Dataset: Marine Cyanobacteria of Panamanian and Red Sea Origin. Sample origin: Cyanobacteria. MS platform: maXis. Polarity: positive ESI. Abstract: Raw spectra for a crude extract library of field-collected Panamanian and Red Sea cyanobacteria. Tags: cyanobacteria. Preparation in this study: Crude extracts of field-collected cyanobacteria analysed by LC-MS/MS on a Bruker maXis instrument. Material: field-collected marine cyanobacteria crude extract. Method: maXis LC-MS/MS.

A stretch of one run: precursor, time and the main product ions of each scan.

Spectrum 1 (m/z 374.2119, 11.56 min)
strong [25-100%]: 374.213
weak [0-5%]: 129.063, 131.011, 201.947, 368.928, 370.411, 371.267

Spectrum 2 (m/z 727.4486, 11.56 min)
strong [25-100%]: 374.212, 376.228
medium [5-25%]: 375.215, 377.230, 378.227

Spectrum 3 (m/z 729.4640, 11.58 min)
strong [25-100%]: 376.229
medium [5-25%]: 374.212, 377.231, 378.228
weak [0-5%]: 375.215

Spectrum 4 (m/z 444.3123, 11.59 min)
strong [25-100%]: 172.042, 227.236, 444.313
medium [5-25%]: 174.040, 228.243, 269.253, 323.255, 336.278, 355.158, 398.275, 399.274, 400.230, 400.388, 442.361

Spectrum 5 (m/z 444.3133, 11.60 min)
strong [25-100%]: 172.042, 227.237, 228.239, 398.273, 444.316
medium [5-25%]: 92.015, 97.101, 111.114, 125.132, 173.041, 177.055, 333.272, 399.272, 441.374

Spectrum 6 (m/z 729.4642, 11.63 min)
strong [25-100%]: 374.212, 376.228, 584.484
medium [5-25%]: 149.055, 184.074, 240.230, 257.233, 266.212, 284.224, 375.211, 377.230, 378.235, 586.494
weak [0-5%]: 246.231

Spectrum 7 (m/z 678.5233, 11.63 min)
strong [25-100%]: 95.083, 130.091, 131.052, 147.076, 210.104, 234.094, 235.090, 313.259, 317.183, 434.225, 618.404, 646.422, 675.256, 675.459

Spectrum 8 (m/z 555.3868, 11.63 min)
strong [25-100%]: 484.283, 520.230, 522.226, 552.368, 553.284, 553.359, 555.383
medium [5-25%]: 107.089, 274.130, 297.145, 319.314, 373.772, 428.181, 505.202

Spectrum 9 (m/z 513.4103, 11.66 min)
strong [25-100%]: 511.358, 513.412
medium [5-25%]: 134.100, 141.054, 143.016, 219.093, 271.064, 307.134, 451.440
weak [0-5%]: 224.073

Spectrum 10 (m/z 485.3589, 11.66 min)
strong [25-100%]: 485.360
medium [5-25%]: 133.094, 163.047, 179.112, 243.142, 293.146, 311.296, 358.309, 431.416, 481.775, 482.254, 483.337

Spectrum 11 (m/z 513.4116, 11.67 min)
strong [25-100%]: 513.412
medium [5-25%]: 511.358
weak [0-5%]: 146.025, 166.078, 177.096, 188.051, 189.062, 413.263, 497.349, 510.242, 511.263

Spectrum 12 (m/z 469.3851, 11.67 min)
strong [25-100%]: 469.383
medium [5-25%]: 209.192
weak [0-5%]: 105.072, 188.052, 246.106, 421.249, 465.052, 466.293, 466.390, 466.434, 467.303, 467.366
